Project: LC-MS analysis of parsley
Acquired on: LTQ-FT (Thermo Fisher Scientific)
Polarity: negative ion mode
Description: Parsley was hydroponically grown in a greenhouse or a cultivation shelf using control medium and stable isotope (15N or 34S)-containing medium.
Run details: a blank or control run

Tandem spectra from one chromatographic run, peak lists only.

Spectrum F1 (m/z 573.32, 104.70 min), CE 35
519.46 / 10000, 555.79 / 255

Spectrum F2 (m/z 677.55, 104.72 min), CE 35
390.57 / 1130, 464.59 / 561, 473.71 / 1930, 477.62 / 1103, 539.51 / 881, 575.88 / 1143, 587.60 / 856, 593.12 / 10000, 609.98 / 2004, 613.18 / 1508, 615.65 / 2284, 617.69 / 3291, 619.30 / 1019, 621.64 / 1659, 623.65 / 991, 624.46 / 1020, 631.44 / 2010, 632.80 / 5488, 633.81 / 3398, 634.56 / 5576, 635.47 / 1102, 637.37 / 407, 641.54 / 5933, 643.61 / 2191, 658.73 / 1166, 659.65 / 8950, 660.34 / 289, 662.06 / 2849

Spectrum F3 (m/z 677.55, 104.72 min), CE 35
215.10 / 1103, 224.15 / 1560, 273.16 / 721, 321.84 / 1119, 333.09 / 754, 429.31 / 1113, 481.59 / 1343, 505.34 / 2712, 525.44 / 2844, 531.41 / 1244, 533.40 / 1622, 546.66 / 1091, 549.63 / 1077, 564.10 / 1783, 567.53 / 1626, 575.74 / 709, 593.21 / 631, 598.09 / 2375, 602.45 / 638, 605.66 / 1731, 607.60 / 743, 615.54 / 871, 616.72 / 1766, 619.53 / 2043, 621.15 / 1522, 621.95 / 794, 625.63 / 4795, 633.01 / 4858, 635.68 / 1337, 637.76 / 1164, 641.48 / 3801, 642.68 / 9639, 643.56 / 3181, 660.51 / 1077, 661.64 / 10000, 663.70 / 4673

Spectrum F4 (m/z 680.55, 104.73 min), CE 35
368.53 / 968, 378.23 / 1331, 381.21 / 1699, 410.13 / 1440, 419.04 / 2091, 431.23 / 2771, 465.48 / 3047, 490.17 / 1154, 495.16 / 1411, 512.51 / 3232, 537.12 / 1805, 564.47 / 986, 577.03 / 1023, 592.89 / 2466, 596.27 / 899, 605.94 / 10000, 606.96 / 1078, 617.76 / 6338, 618.73 / 4607, 619.61 / 1842, 621.19 / 4009, 622.73 / 1544, 624.58 / 1854, 626.50 / 5718, 634.23 / 5918, 635.64 / 1075, 636.37 / 5405, 642.53 / 4077, 644.48 / 4961, 648.51 / 1404, 650.52 / 2388, 661.63 / 3713, 662.59 / 2834, 663.73 / 917, 664.56 / 3667, 665.28 / 3628

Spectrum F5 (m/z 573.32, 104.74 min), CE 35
519.54 / 10000

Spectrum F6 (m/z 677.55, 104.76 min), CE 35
201.29 / 1372, 387.61 / 130, 425.09 / 547, 433.58 / 634, 439.45 / 282, 548.39 / 1482, 556.72 / 1124, 586.42 / 237, 590.78 / 668, 603.43 / 374, 612.95 / 1057, 616.03 / 748, 617.61 / 316, 619.54 / 620, 621.35 / 820, 631.47 / 1111, 632.67 / 2234, 633.88 / 1117, 639.56 / 431, 641.21 / 636, 642.03 / 3279, 649.47 / 404, 658.60 / 3503, 659.76 / 10000, 662.99 / 1119, 673.29 / 591

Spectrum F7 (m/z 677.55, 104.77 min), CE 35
303.11 / 1359, 328.51 / 744, 349.83 / 689, 359.30 / 1084, 397.82 / 509, 407.33 / 966, 425.21 / 3230, 467.53 / 1089, 469.21 / 712, 509.20 / 589, 528.31 / 1176, 551.21 / 1232, 552.44 / 665, 568.72 / 1148, 590.45 / 891, 598.67 / 2039, 602.67 / 758, 605.58 / 3350, 616.92 / 2416, 617.71 / 2642, 619.61 / 2042, 620.70 / 2139, 621.84 / 435, 627.06 / 2791, 633.57 / 1891, 634.47 / 1382, 635.80 / 3879, 636.61 / 537, 643.42 / 9756, 644.03 / 2336, 647.55 / 994, 649.46 / 433, 660.79 / 10000, 661.67 / 1917, 663.23 / 1014, 674.89 / 757

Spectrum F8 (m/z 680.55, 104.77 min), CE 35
258.43 / 817, 268.94 / 1044, 350.45 / 2817, 378.34 / 998, 395.33 / 713, 424.99 / 1050, 452.98 / 1018, 454.39 / 775, 460.45 / 1233, 465.60 / 2006, 489.74 / 3604, 499.46 / 1169, 501.42 / 900, 533.06 / 695, 557.00 / 2869, 591.73 / 701, 592.63 / 1562, 600.47 / 1578, 605.03 / 1108, 605.64 / 1249, 606.58 / 6753, 612.48 / 3267, 617.85 / 1687, 618.67 / 1733, 620.88 / 1337, 621.71 / 1384, 626.69 / 1732, 633.34 / 893, 635.86 / 2324, 641.85 / 1639, 642.45 / 1078, 643.50 / 999, 644.54 / 4568, 645.72 / 906, 662.16 / 10000, 663.58 / 2067

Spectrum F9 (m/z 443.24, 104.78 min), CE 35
191.12 / 1835, 205.39 / 1433, 237.43 / 2112, 273.04 / 1362, 277.37 / 2866, 279.36 / 1057, 285.32 / 2339, 332.98 / 1077, 334.72 / 1808, 339.46 / 1937, 353.32 / 8198, 354.91 / 1940, 358.15 / 1121, 359.13 / 2803, 371.16 / 2764, 375.05 / 1011, 380.83 / 1205, 383.36 / 1155, 387.45 / 4873, 388.38 / 2561, 389.51 / 5088, 391.37 / 947, 396.86 / 3997, 398.28 / 1031, 399.25 / 3040, 400.31 / 1608, 406.56 / 1522, 407.40 / 10000, 411.00 / 1926, 413.11 / 1716, 415.74 / 1986, 424.38 / 4685, 425.05 / 6519, 425.69 / 1565, 426.61 / 1606, 435.08 / 963

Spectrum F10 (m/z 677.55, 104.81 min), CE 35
299.10 / 3262, 301.35 / 1482, 307.53 / 1080, 357.19 / 2035, 365.22 / 842, 373.27 / 1134, 407.60 / 1954, 462.38 / 1019, 463.99 / 2908, 533.31 / 1272, 550.68 / 2217, 566.62 / 2795, 587.54 / 1130, 589.57 / 1349, 591.84 / 2522, 592.54 / 1267, 593.68 / 1229, 602.92 / 2047, 605.94 / 844, 607.54 / 1591, 612.42 / 1509, 616.84 / 2321, 619.62 / 1851, 622.17 / 1838, 623.33 / 1395, 624.80 / 2405, 633.07 / 2257, 633.78 / 2820, 635.19 / 3801, 636.52 / 2617, 641.97 / 3113, 642.93 / 2028, 643.62 / 2322, 660.61 / 3333, 661.72 / 10000, 663.46 / 870

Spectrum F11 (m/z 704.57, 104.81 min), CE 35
391.47 / 332, 406.27 / 188, 423.65 / 524, 431.24 / 397, 433.62 / 196, 434.31 / 507, 447.31 / 237, 448.45 / 1332, 449.40 / 5264, 450.32 / 2295, 451.41 / 582, 452.52 / 179, 504.21 / 388, 510.15 / 210, 549.76 / 185, 575.19 / 161, 601.35 / 142, 617.69 / 209, 620.74 / 137, 630.85 / 215, 632.68 / 267, 635.88 / 472, 650.70 / 1051, 658.48 / 581, 660.06 / 120, 660.79 / 136, 662.20 / 161, 668.99 / 170, 674.75 / 176, 684.79 / 372, 685.75 / 6631, 686.76 / 10000, 687.66 / 8574, 688.71 / 5518, 689.74 / 680, 695.58 / 262

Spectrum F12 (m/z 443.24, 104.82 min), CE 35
235.32 / 514, 256.51 / 434, 257.23 / 1453, 261.14 / 505, 271.31 / 894, 277.32 / 676, 289.35 / 403, 293.32 / 817, 302.20 / 692, 309.08 / 1416, 313.15 / 820, 317.18 / 1033, 325.53 / 1923, 337.17 / 1440, 353.43 / 4514, 355.37 / 4883, 360.99 / 1399, 371.34 / 3345, 381.53 / 778, 383.17 / 1407, 384.25 / 1639, 384.98 / 445, 387.49 / 9985, 389.41 / 534, 391.08 / 952, 397.14 / 847, 398.29 / 2362, 399.54 / 10000, 401.48 / 615, 406.81 / 1812, 407.49 / 8081, 408.31 / 1757, 421.68 / 1048, 424.28 / 3127, 425.37 / 2615, 443.13 / 588

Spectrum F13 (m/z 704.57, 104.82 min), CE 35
277.05 / 389, 409.64 / 549, 434.53 / 549, 435.54 / 584, 449.35 / 3726, 450.43 / 2617, 451.32 / 1537, 460.76 / 522, 504.04 / 469, 505.58 / 387, 521.47 / 477, 535.74 / 467, 547.59 / 519, 567.32 / 370, 579.76 / 917, 583.83 / 478, 590.57 / 407, 591.58 / 384, 617.62 / 941, 637.48 / 638, 643.98 / 1045, 648.15 / 605, 649.53 / 1573, 651.51 / 2837, 659.46 / 902, 660.86 / 893, 661.81 / 707, 668.95 / 1400, 685.03 / 1121, 685.76 / 374, 686.72 / 10000, 687.75 / 6738, 688.68 / 5547, 689.61 / 5596, 690.52 / 1240, 704.90 / 5220

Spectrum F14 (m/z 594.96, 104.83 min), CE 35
339.21 / 122, 340.57 / 290, 405.34 / 104, 493.61 / 119, 504.36 / 126, 527.58 / 248, 531.09 / 10000, 532.54 / 184, 533.67 / 137, 538.09 / 481, 540.43 / 133, 541.48 / 205, 549.79 / 309, 550.75 / 350, 551.72 / 278, 558.58 / 128, 559.38 / 201, 576.58 / 286, 577.46 / 296, 578.62 / 1313, 579.66 / 373

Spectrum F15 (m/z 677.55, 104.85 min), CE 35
219.16 / 2059, 264.43 / 1907, 293.05 / 761, 321.32 / 1764, 351.16 / 1240, 363.35 / 1562, 387.37 / 385, 410.48 / 1160, 421.44 / 803, 431.05 / 836, 437.79 / 1024, 463.74 / 708, 493.84 / 1462, 504.24 / 1648, 535.37 / 911, 566.27 / 578, 586.28 / 616, 593.34 / 1790, 598.79 / 765, 606.68 / 2971, 607.68 / 1803, 609.85 / 2289, 615.94 / 1210, 620.62 / 2712, 624.61 / 1971, 632.24 / 8281, 633.96 / 656, 634.74 / 2108, 636.36 / 2412, 642.47 / 3408, 650.25 / 1830, 657.92 / 1277, 658.89 / 720, 659.85 / 10000, 660.74 / 5991, 662.18 / 869

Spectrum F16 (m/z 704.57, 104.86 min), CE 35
293.35 / 194, 348.20 / 258, 373.56 / 297, 376.96 / 222, 404.95 / 183, 434.26 / 177, 447.36 / 856, 448.35 / 2537, 449.47 / 4963, 450.47 / 2520, 451.37 / 880, 528.51 / 262, 565.39 / 291, 572.32 / 151, 578.12 / 164, 636.30 / 761, 641.99 / 220, 644.37 / 284, 645.63 / 202, 646.88 / 203, 650.55 / 494, 658.17 / 611, 659.44 / 586, 660.48 / 275, 661.30 / 281, 668.33 / 1603, 669.32 / 408, 674.72 / 250, 675.55 / 536, 683.83 / 346, 685.70 / 7622, 686.72 / 7109, 687.71 / 10000, 688.79 / 6724, 689.80 / 1266, 704.74 / 149

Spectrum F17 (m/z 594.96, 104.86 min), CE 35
384.07 / 109, 531.05 / 10000, 540.25 / 220, 548.53 / 110, 549.65 / 173, 550.32 / 194, 576.32 / 323, 577.43 / 462, 578.45 / 399, 579.54 / 175

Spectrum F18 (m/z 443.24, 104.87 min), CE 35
151.98 / 726, 171.09 / 764, 197.07 / 675, 213.18 / 1216, 225.10 / 1305, 229.23 / 609, 235.54 / 593, 237.25 / 2404, 253.35 / 656, 257.56 / 518, 274.39 / 556, 277.32 / 766, 281.39 / 1949, 295.02 / 2312, 307.51 / 487, 335.44 / 1825, 339.51 / 969, 353.23 / 2240, 371.36 / 1991, 375.15 / 743, 380.48 / 831, 381.49 / 766, 385.29 / 1715, 387.44 / 6240, 389.52 / 3354, 390.36 / 651, 391.34 / 2070, 398.38 / 557, 399.25 / 2925, 407.44 / 10000, 411.42 / 609, 422.51 / 596, 423.45 / 541, 424.52 / 6318, 425.49 / 2338, 439.14 / 553

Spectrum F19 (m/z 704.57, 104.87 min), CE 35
236.32 / 300, 311.45 / 1165, 375.19 / 570, 448.55 / 618, 449.39 / 1411, 450.70 / 3203, 451.67 / 1444, 452.50 / 463, 495.60 / 666, 519.56 / 1361, 533.76 / 286, 546.65 / 500, 577.37 / 286, 589.94 / 343, 603.65 / 665, 607.68 / 1259, 621.39 / 289, 637.43 / 907, 642.46 / 362, 643.88 / 550, 646.49 / 330, 647.94 / 439, 649.61 / 1235, 651.27 / 1750, 659.60 / 399, 661.46 / 1338, 667.53 / 885, 669.51 / 1766, 675.96 / 595, 684.43 / 1569, 686.74 / 10000, 687.71 / 5845, 688.79 / 3369, 689.76 / 2920, 690.42 / 1877, 704.63 / 3860

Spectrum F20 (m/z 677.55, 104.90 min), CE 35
378.34 / 439, 381.25 / 432, 387.26 / 550, 425.17 / 406, 427.27 / 3923, 442.37 / 292, 482.57 / 565, 486.19 / 1597, 503.91 / 677, 548.38 / 348, 568.64 / 968, 572.45 / 917, 577.57 / 493, 579.30 / 911, 588.21 / 292, 589.58 / 384, 590.25 / 2549, 594.60 / 1255, 602.68 / 2036, 606.53 / 1058, 610.11 / 1284, 613.05 / 601, 614.01 / 1013, 615.89 / 2793, 617.79 / 2042, 624.39 / 977, 632.11 / 3218, 633.84 / 1095, 634.62 / 2612, 642.97 / 264, 646.72 / 1506, 659.76 / 10000, 660.75 / 7827, 661.42 / 1333

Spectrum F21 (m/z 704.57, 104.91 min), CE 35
210.12 / 203, 237.10 / 141, 349.00 / 102, 364.50 / 113, 411.43 / 148, 432.01 / 275, 434.47 / 144, 436.48 / 224, 447.40 / 238, 448.35 / 1742, 449.40 / 6152, 450.31 / 1790, 451.04 / 400, 479.42 / 178, 490.20 / 144, 491.59 / 462, 558.69 / 226, 601.30 / 111, 604.05 / 481, 620.27 / 172, 644.74 / 224, 650.60 / 652, 658.59 / 329, 660.20 / 211, 666.50 / 107, 667.85 / 373, 669.57 / 358, 675.78 / 425, 683.41 / 134, 685.72 / 10000, 686.75 / 6045, 687.77 / 8218, 688.65 / 5625, 689.61 / 2129, 704.66 / 243

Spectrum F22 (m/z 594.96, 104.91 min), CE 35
340.30 / 119, 531.04 / 10000, 532.83 / 108, 539.57 / 117, 540.54 / 151, 549.06 / 199, 550.63 / 225, 551.39 / 222, 576.50 / 113, 577.56 / 541, 578.57 / 615, 579.57 / 580

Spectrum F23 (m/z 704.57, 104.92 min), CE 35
313.26 / 894, 354.41 / 840, 400.50 / 657, 441.22 / 430, 447.51 / 506, 450.46 / 3313, 451.42 / 4375, 452.64 / 759, 466.77 / 362, 476.90 / 437, 479.45 / 443, 506.99 / 886, 563.54 / 966, 577.73 / 762, 628.14 / 443, 636.00 / 365, 643.75 / 724, 646.39 / 446, 649.44 / 4937, 651.80 / 5737, 657.66 / 480, 661.65 / 1416, 662.49 / 737, 667.26 / 929, 668.91 / 2732, 669.65 / 1259, 675.82 / 715, 677.51 / 621, 678.47 / 472, 680.96 / 486, 685.52 / 387, 686.67 / 9995, 687.72 / 10000, 688.74 / 8115, 689.62 / 8945, 704.70 / 4961

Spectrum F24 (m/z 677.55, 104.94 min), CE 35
231.31 / 1798, 387.52 / 295, 396.55 / 1830, 421.33 / 703, 423.04 / 422, 502.49 / 766, 541.96 / 1146, 569.33 / 1803, 591.15 / 775, 593.14 / 1164, 593.99 / 406, 597.19 / 270, 597.90 / 1060, 614.09 / 493, 615.97 / 2235, 616.91 / 272, 620.67 / 206, 622.69 / 401, 624.73 / 804, 632.03 / 978, 632.88 / 3230, 633.73 / 1409, 634.73 / 736, 641.58 / 806, 642.58 / 390, 647.55 / 313, 659.15 / 1119, 660.19 / 10000, 660.97 / 1071

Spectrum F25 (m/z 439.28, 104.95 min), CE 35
186.12 / 1009, 187.13 / 803, 222.25 / 280, 251.19 / 1080, 307.34 / 604, 309.24 / 449, 315.24 / 2893, 324.05 / 1890, 325.38 / 599, 329.29 / 624, 331.13 / 987, 333.50 / 1251, 337.38 / 862, 343.11 / 1074, 354.27 / 1049, 355.13 / 2114, 361.37 / 566, 363.32 / 2333, 364.58 / 1333, 371.20 / 830, 375.50 / 684, 377.27 / 307, 381.25 / 3911, 385.07 / 1462, 387.47 / 510, 392.55 / 304, 393.54 / 8032, 395.47 / 4619, 396.36 / 544, 401.19 / 1915, 403.11 / 4956, 409.39 / 871, 411.67 / 1422, 420.48 / 2146, 421.26 / 10000, 423.71 / 5312

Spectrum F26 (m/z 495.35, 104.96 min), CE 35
240.61 / 200, 339.28 / 136, 342.52 / 115, 375.53 / 123, 377.48 / 182, 389.34 / 106, 403.31 / 174, 407.53 / 139, 419.47 / 105, 431.04 / 10000, 433.61 / 1071, 435.78 / 133, 437.35 / 833, 446.89 / 233, 451.29 / 703, 459.23 / 480, 466.40 / 183, 477.31 / 3091, 478.35 / 649, 479.36 / 963, 480.12 / 517, 495.38 / 341

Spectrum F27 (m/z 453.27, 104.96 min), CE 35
406.27 / 144, 407.34 / 10000, 415.25 / 103, 435.26 / 510

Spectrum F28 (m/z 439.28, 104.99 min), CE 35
167.10 / 573, 172.83 / 506, 177.19 / 600, 212.91 / 636, 239.08 / 963, 249.18 / 2002, 257.26 / 989, 283.27 / 1669, 292.56 / 626, 295.10 / 1421, 305.18 / 638, 317.13 / 1272, 323.22 / 602, 327.46 / 735, 349.20 / 975, 350.31 / 1329, 351.36 / 1759, 354.40 / 1149, 359.16 / 707, 368.94 / 1660, 370.95 / 546, 375.72 / 468, 377.56 / 4263, 379.18 / 3245, 381.54 / 5146, 383.20 / 654, 387.47 / 656, 391.60 / 606, 393.50 / 10000, 395.40 / 2448, 401.34 / 3198, 403.12 / 1975, 407.34 / 467, 409.62 / 820, 421.53 / 8623, 423.36 / 1661

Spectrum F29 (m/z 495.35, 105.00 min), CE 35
194.86 / 337, 240.77 / 122, 273.25 / 100, 351.36 / 171, 416.29 / 444, 431.07 / 10000, 433.55 / 928, 437.38 / 577, 449.29 / 349, 450.29 / 336, 451.11 / 251, 451.80 / 312, 452.85 / 161, 457.34 / 228, 458.35 / 119, 459.41 / 321, 475.13 / 161, 476.69 / 1179, 477.47 / 1930, 478.34 / 385, 479.31 / 867, 480.43 / 458, 495.50 / 139

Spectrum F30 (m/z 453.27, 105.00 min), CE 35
407.35 / 10000, 408.66 / 125, 435.09 / 575

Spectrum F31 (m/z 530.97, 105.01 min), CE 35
168.99 / 1931, 207.91 / 241, 218.95 / 389, 231.17 / 126, 240.76 / 256, 242.92 / 246, 269.06 / 1866, 281.09 / 10000, 282.06 / 422, 287.63 / 240, 293.25 / 148, 311.32 / 137, 312.23 / 386, 315.14 / 268, 319.08 / 443, 331.13 / 5532, 381.12 / 2654, 394.83 / 166, 400.41 / 276, 407.09 / 337, 439.53 / 282, 446.74 / 159, 459.37 / 181, 461.21 / 226, 462.72 / 240, 463.37 / 350, 471.44 / 947, 473.47 / 495, 479.39 / 374, 480.58 / 502, 483.33 / 226, 494.35 / 556, 495.22 / 401, 499.72 / 157, 513.39 / 677, 515.57 / 348

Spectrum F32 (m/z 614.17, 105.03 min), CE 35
521.62 / 6733, 568.53 / 10000

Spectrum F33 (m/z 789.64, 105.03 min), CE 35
537.44 / 10000, 616.53 / 7266, 770.41 / 3948

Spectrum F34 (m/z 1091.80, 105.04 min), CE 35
1028.34 / 10000, 1044.73 / 2852

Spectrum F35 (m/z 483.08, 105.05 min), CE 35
155.03 / 831, 336.97 / 10000, 394.90 / 628, 403.40 / 8042, 437.09 / 6978, 438.29 / 3335, 455.98 / 2874, 465.19 / 6865

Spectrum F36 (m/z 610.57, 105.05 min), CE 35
301.23 / 4651, 318.09 / 2634, 318.89 / 2500, 519.78 / 6968, 531.23 / 6353, 534.22 / 7715, 536.35 / 6279, 537.09 / 7935, 548.31 / 6807, 563.55 / 4832, 564.51 / 10000, 565.14 / 5991, 566.29 / 6206, 567.57 / 4897, 589.10 / 5630

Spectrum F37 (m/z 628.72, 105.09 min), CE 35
190.97 / 130, 292.82 / 124, 336.86 / 2291, 482.03 / 986, 482.67 / 10000

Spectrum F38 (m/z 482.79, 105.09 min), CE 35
190.99 / 579, 292.91 / 417, 336.86 / 10000

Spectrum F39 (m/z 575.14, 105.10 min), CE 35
429.31 / 177, 457.40 / 403, 487.19 / 194, 501.15 / 1771, 519.21 / 341, 531.12 / 10000

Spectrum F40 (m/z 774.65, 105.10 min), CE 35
336.92 / 898, 480.87 / 103, 482.64 / 3706, 626.64 / 106, 627.99 / 1490, 628.64 / 10000, 630.47 / 111, 700.70 / 165
